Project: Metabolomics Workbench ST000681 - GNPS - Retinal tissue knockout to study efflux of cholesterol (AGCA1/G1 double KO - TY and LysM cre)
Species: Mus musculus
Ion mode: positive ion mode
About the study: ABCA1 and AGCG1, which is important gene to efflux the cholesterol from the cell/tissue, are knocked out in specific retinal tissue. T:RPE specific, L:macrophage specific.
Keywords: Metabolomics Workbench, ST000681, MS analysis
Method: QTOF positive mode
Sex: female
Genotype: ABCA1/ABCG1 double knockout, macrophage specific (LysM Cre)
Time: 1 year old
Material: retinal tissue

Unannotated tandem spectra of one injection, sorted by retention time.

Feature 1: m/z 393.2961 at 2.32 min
393.298:0.19
391.285:0.26
377.307:0.08
377.266:0.09
377.205:0.06
331.216:0.19
331.151:0.10
322.271:0.08
313.203:0.18
279.161:0.07
235.147:0.10
220.123:0.08
167.032:0.13
149.022:1.00

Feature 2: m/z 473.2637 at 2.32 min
473.264:1.00
395.204:0.13
393.295:0.53
391.277:0.36
377.299:0.16
377.266:0.19
377.193:0.13
331.209:0.31
331.143:0.13
313.200:0.22
235.150:0.14
167.034:0.13
149.022:0.77
59.063:0.95

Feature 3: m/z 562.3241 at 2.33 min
562.327:1.00
543.452:0.08
543.273:0.08
540.444:0.75
523.422:0.05
503.256:0.11
327.201:0.18

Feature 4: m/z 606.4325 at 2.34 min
562.327:1.00
540.446:0.30
503.251:0.11
327.202:0.06
307.263:0.04

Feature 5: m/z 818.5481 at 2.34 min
818.557:0.23
606.410:1.00
562.382:0.11
562.331:0.30
540.448:0.14
503.252:0.05

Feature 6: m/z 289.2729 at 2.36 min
205.171:0.09
205.099:0.08
205.082:0.05
189.127:0.32
149.023:1.00
107.072:0.05
59.063:0.05

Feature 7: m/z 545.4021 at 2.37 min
545.400:0.34
524.372:1.00
506.361:0.15
184.073:0.43

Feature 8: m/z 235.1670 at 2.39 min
235.167:1.00
220.126:0.32
219.115:0.03
205.096:0.17
179.106:0.13
101.058:0.14
57.073:0.35

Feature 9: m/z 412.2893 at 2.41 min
395.259:1.00
382.284:0.94
382.257:0.30
374.316:0.39
374.292:0.32
366.257:0.98
365.262:0.23
340.223:0.40
279.088:0.43
235.168:0.52
175.136:0.28
133.065:0.23
59.062:0.33
59.051:0.54

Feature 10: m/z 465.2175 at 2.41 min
415.247:0.15
415.224:0.24
415.197:0.19
412.311:0.24
412.290:0.20
411.308:0.23
411.176:0.49
395.259:0.43
331.142:0.69
313.204:0.14
237.168:0.24
235.148:1.00
220.124:0.28
119.087:0.17

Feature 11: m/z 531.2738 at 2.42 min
531.273:0.42
496.421:1.00
482.327:0.08
479.393:0.18
397.202:0.04
283.175:0.65
177.111:0.08
133.084:0.08
133.064:0.11
119.085:0.37

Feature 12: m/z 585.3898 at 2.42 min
585.391:0.35
579.283:0.17
531.273:0.62
496.420:0.80
479.396:0.15
372.231:0.17
371.228:0.14
301.141:1.00
283.175:0.24
221.182:0.07
220.176:0.17
219.175:0.16
177.114:0.07
133.086:0.09

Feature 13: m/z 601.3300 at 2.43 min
589.433:0.22
589.326:1.00
585.475:0.36
585.390:0.09
579.296:0.04
531.275:0.12
496.420:0.17
371.227:0.05
301.143:0.14
220.179:0.04
219.174:0.04

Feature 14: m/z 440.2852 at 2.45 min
440.283:0.28
423.223:0.07
397.293:0.98
397.222:0.06
397.198:0.10
380.238:0.07
339.239:0.05
337.225:0.14
337.204:0.11
337.130:0.05
279.157:0.06
149.024:1.00
133.065:0.08
59.066:0.06

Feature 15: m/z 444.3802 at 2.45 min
444.377:0.24
440.368:0.10
440.324:0.30
440.289:0.42
397.295:1.00
397.193:0.13
339.223:0.16
337.270:0.21
337.211:0.23
321.217:0.15
279.158:0.28
203.125:0.12
149.023:0.64
59.063:0.39

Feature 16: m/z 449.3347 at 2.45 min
444.381:0.12
444.358:0.25
444.310:0.19
440.369:0.11
440.325:0.12
440.287:0.34
397.298:1.00
397.247:0.09
339.218:0.24
337.217:0.21
279.160:0.12
279.100:0.11
149.022:0.27
59.063:0.49

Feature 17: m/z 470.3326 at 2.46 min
453.316:0.27
449.366:0.27
449.308:0.15
449.232:0.15
444.387:0.29
444.340:0.17
444.275:0.17
440.284:0.45
423.357:0.16
397.292:1.00
337.276:0.23
247.137:0.15
149.027:0.21
87.046:0.16

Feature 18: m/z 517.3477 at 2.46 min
517.352:1.00
515.702:0.02
470.332:0.13
470.282:0.03
470.248:0.03
453.324:0.04
453.295:0.02
449.331:0.04
444.331:0.02
440.319:0.02
440.285:0.06
427.338:0.02
397.293:0.17
397.193:0.02

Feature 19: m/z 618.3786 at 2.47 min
618.377:0.14
583.388:0.65
219.175:1.00
88.113:0.05

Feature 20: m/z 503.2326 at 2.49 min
452.396:0.87
435.367:0.43
377.091:0.05
239.148:1.00
177.112:0.06
133.085:0.09

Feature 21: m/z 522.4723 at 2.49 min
522.473:0.10
503.380:0.24
503.223:0.04
452.393:1.00
435.369:0.42
377.100:0.06
367.286:0.05
321.029:0.06
239.147:0.73
88.112:0.05

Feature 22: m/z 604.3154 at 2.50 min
604.310:1.00
522.477:0.04
503.379:0.19
503.269:0.05
452.394:0.72
435.364:0.28
433.143:0.03
377.098:0.03
377.083:0.04
239.148:0.35

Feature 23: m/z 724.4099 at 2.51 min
724.409:1.00
695.359:0.37
88.113:0.16

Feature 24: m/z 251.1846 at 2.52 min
177.054:0.23
149.022:1.00
130.980:0.05
123.121:0.19
121.028:0.35
117.100:0.19
117.086:0.09
59.057:0.10
59.051:0.55

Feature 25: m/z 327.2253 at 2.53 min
310.240:0.42
295.267:0.21
251.220:0.19
251.191:0.57
251.003:0.38
174.990:0.40
155.079:0.20
153.073:0.49
152.058:0.30
149.058:0.20
149.024:1.00
98.989:0.30
98.983:0.29
59.061:0.34

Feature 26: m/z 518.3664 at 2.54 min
518.364:0.10
501.377:0.76
473.326:0.25
473.263:0.04
457.350:1.00
381.297:0.09
159.064:0.10

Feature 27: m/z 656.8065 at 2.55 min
654.329:0.16
640.315:0.74
639.314:0.56
638.313:0.17
637.305:1.00
584.251:0.21
583.248:0.25
582.242:0.10
581.243:0.28
550.388:0.12
540.446:0.10
533.281:0.21
501.377:0.15
457.350:0.18

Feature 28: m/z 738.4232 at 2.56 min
738.420:0.72
675.263:1.00
659.286:0.16
640.317:0.05
639.315:0.04
637.304:0.25
581.246:0.08
102.129:0.18

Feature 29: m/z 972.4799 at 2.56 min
972.482:0.15
738.422:0.09
675.265:0.07
655.338:0.09
654.334:0.43
638.313:0.24
637.307:1.00
581.243:0.13

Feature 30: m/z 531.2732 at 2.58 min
531.274:1.00
413.326:0.27
411.180:0.08
408.367:0.03
397.202:0.11
391.343:0.06
307.118:0.05
263.128:0.10
235.148:0.04
195.124:0.03
133.065:0.13
119.086:0.57

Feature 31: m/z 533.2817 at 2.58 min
533.278:0.22
531.276:1.00
413.325:0.06
411.181:0.06
397.203:0.10
263.129:0.10
133.064:0.09
120.089:0.08
119.086:0.26

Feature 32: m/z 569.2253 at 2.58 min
569.230:0.59
533.280:0.34
531.273:1.00
413.324:0.07
411.184:0.06
397.199:0.08
263.127:0.09

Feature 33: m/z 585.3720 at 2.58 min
569.228:0.85
533.277:0.30
531.270:1.00
413.329:0.04
411.179:0.05
397.202:0.06
263.130:0.05
221.180:0.13
220.176:0.34
219.174:0.28

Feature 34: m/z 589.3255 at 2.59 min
589.327:1.00
585.392:0.14
569.226:0.22
533.281:0.07
531.275:0.22
411.185:0.01
397.202:0.01
221.180:0.05
220.177:0.12
219.173:0.10
59.063:0.31

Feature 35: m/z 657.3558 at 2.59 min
640.314:1.00
639.309:0.06
638.308:0.19
637.304:0.17
589.328:0.39
585.386:0.05
584.251:0.25
583.246:0.10
582.247:0.06
581.240:0.06
569.227:0.06
531.275:0.06
528.185:0.04

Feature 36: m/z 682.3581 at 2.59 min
682.363:0.39
660.290:0.33
659.287:0.34
657.340:0.16
640.315:1.00
638.307:0.20
637.304:0.24
589.329:0.15
584.252:0.45
583.251:0.15
582.245:0.10
581.245:0.11
528.189:0.08
527.188:0.06

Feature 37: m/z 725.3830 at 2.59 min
682.363:0.70
660.293:0.28
659.288:0.29
657.339:0.16
640.316:0.92
638.306:0.19
637.302:0.34
589.330:0.10
584.249:0.40
583.249:0.12
582.246:0.10
581.245:0.15
89.116:0.19
88.113:1.00

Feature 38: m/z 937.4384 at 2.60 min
937.441:0.50
725.415:1.00
682.363:0.06
659.288:0.47
640.312:0.09
637.305:0.07
301.141:0.26

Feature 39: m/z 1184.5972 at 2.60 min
1184.602:0.51
937.444:0.12
725.412:0.14
659.288:0.17
637.306:0.06
548.301:0.18
531.273:1.00
397.202:0.05
301.141:0.05

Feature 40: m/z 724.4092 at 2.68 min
724.410:1.00
722.102:0.01
695.359:0.14
88.113:0.15

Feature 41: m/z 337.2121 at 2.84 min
337.213:0.16
325.271:0.26
59.062:1.00

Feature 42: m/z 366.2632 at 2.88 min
366.263:0.07
358.370:0.16
358.295:0.20
341.095:0.05
301.140:0.33
88.113:1.00

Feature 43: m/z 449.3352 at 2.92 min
432.368:0.11
432.326:0.05
432.282:0.19
432.255:0.12
432.233:0.06
415.215:1.00
317.268:0.04
317.194:0.07
317.115:0.44
311.288:0.05
281.139:0.13
135.082:0.19
59.062:0.68

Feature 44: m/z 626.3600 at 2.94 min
626.357:0.60
597.307:1.00
455.133:0.04
88.112:0.11

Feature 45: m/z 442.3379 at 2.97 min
442.337:0.26
425.313:0.20
425.197:0.11
415.273:0.10
415.236:0.06
391.319:0.09
391.284:0.35
354.253:0.10
337.221:0.11
335.122:0.13
279.164:0.17
167.033:0.17
149.022:1.00
59.052:0.10

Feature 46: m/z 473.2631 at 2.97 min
473.259:1.00
442.339:0.53
442.292:0.15
425.310:0.59
425.174:0.26
415.283:0.23
415.222:0.15
391.287:0.66
337.214:0.14
335.120:0.15
175.132:0.17
167.033:0.23
149.024:0.94
59.063:0.94

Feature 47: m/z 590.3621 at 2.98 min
573.320:0.04
548.288:0.05
531.273:1.00
473.264:0.07
411.185:0.06
397.203:0.12
263.128:0.13
133.066:0.09
119.085:0.13
59.062:0.51

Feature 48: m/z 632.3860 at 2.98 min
632.381:0.88
608.470:0.47
591.459:0.07
590.332:1.00
573.318:0.06
531.276:0.84
473.261:0.06
435.165:0.08
411.183:0.06
397.204:0.09
309.278:0.50
263.128:0.06
102.128:0.09
88.113:0.09

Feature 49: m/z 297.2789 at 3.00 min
297.275:0.16
280.167:0.12
265.242:0.06
235.167:0.83
206.094:0.14
206.087:0.13
205.089:0.11
196.149:0.06
179.109:0.13
150.027:0.87
149.024:1.00
127.086:0.05
121.027:0.05
59.062:0.08

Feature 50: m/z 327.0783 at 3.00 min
327.082:0.34
310.307:0.07
297.306:0.05
280.163:0.21
235.168:0.48
206.090:0.11
205.085:0.06
179.108:0.14
174.991:0.10
150.026:0.72
149.022:1.00
121.026:0.05
98.982:0.07
59.053:0.07

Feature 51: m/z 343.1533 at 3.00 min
337.279:0.31
337.241:0.46
337.209:0.89
327.175:0.32
327.079:1.00
302.145:0.66
297.282:0.40
280.160:0.33
279.093:0.43
250.992:0.34
235.166:0.86
163.072:0.28
150.025:0.43
149.021:0.50

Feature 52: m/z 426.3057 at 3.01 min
426.302:0.11
413.322:0.26
413.268:1.00
409.276:0.13
371.356:0.14
371.211:0.07
343.375:0.10
337.275:0.08
337.243:0.07
327.071:0.09
302.145:0.11
301.143:0.11
276.266:0.11
101.059:0.11

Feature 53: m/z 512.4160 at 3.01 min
512.423:0.20
426.379:0.12
426.320:0.15
426.295:0.19
413.313:0.23
413.268:1.00
409.280:0.17
396.276:0.09
371.203:0.13
337.219:0.09
327.197:0.09
327.085:0.13
276.258:0.12
133.085:0.08

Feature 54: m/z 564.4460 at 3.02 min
564.447:0.09
553.256:1.00
531.273:0.43
419.184:0.04
309.277:0.14

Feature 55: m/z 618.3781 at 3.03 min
618.384:0.08
589.324:1.00
569.397:0.07
569.228:0.25
553.255:0.44
531.280:0.21
309.278:0.06
88.112:0.15

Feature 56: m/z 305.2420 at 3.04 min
305.244:0.06
279.159:0.11
205.085:0.12
149.023:1.00

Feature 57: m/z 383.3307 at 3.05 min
383.330:1.00
381.296:0.96
381.182:0.06
305.245:0.10
305.167:0.06
301.138:0.32
296.285:0.09
283.267:0.08
283.209:0.05
279.164:0.24
265.250:0.05
205.086:0.20
157.099:0.06
149.022:0.61

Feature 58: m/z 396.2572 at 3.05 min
384.330:0.62
384.297:0.08
383.333:1.00
383.253:0.12
383.233:0.10
381.302:0.51
367.268:0.45
302.146:0.09
301.143:0.49
279.158:0.12
233.171:0.10
205.088:0.08
175.133:0.11
101.061:0.11

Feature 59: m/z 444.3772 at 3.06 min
412.448:0.20
412.316:0.40
396.257:0.16
395.295:0.15
395.274:0.23
384.323:0.16
383.327:0.51
381.302:0.19
377.342:0.15
367.266:0.19
301.140:0.19
275.257:1.00
149.022:0.14
59.063:0.51

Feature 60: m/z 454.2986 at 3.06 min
454.296:0.39
444.396:0.14
444.376:0.28
413.267:0.23
412.310:0.38
408.358:0.20
396.267:0.17
384.340:0.20
383.331:0.34
381.295:0.19
377.342:0.16
367.271:0.16
301.143:0.14
275.257:1.00
